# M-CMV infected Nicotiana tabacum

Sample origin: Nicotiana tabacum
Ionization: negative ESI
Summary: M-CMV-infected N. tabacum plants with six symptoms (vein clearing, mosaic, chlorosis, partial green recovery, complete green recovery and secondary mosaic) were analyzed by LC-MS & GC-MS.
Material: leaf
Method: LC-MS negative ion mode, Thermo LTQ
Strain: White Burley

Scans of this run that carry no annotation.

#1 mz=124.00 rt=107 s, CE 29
mz = [61.73, 78.34, 79.63, 91.99, 92.88, 103.90, 104.91, 105.85, 123.77]
ab = [1000, 38, 698, 19, 16, 24, 55, 17, 151]

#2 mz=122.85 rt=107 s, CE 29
mz = [58.77, 77.76, 104.75, 122.75]
ab = [28, 81, 62, 1000]

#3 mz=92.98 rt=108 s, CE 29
mz = [72.88, 92.84]
ab = [8, 1000]

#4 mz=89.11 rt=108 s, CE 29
mz = [70.91, 88.79]
ab = [2, 1000]

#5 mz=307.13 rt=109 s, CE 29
mz = [100.74, 112.80, 118.71, 124.70, 126.78, 130.85, 142.97, 144.88, 148.92, 160.93, 178.70, 262.43, 289.04, 290.16]
ab = [943, 710, 1000, 271, 358, 303, 579, 490, 191, 185, 129, 179, 914, 177]

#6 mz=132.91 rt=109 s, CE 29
mz = [114.85, 133.00]
ab = [11, 1000]

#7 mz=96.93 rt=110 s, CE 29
mz = [52.73, 96.70]
ab = [32, 1000]

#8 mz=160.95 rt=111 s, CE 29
mz = [58.87, 72.77, 84.85, 88.81, 96.87, 100.87, 112.85, 114.86, 116.76, 130.02, 130.79, 132.71, 142.99, 160.93]
ab = [28, 47, 22, 39, 24, 113, 61, 37, 1000, 33, 127, 140, 62, 98]

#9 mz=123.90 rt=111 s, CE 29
mz = [61.65, 78.65, 79.59, 91.68, 92.80, 103.88, 104.91, 123.94]
ab = [1000, 34, 620, 11, 14, 11, 66, 153]

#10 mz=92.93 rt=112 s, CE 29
mz = [60.02, 75.96, 92.75]
ab = [1, 1, 1000]

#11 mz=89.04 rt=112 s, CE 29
mz = [75.94, 88.68]
ab = [1, 1000]

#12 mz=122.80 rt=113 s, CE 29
mz = [59.89, 77.82, 78.87, 85.96, 92.97, 94.99, 101.96, 103.73, 104.64, 122.81]
ab = [28, 90, 25, 8, 17, 10, 15, 83, 32, 1000]
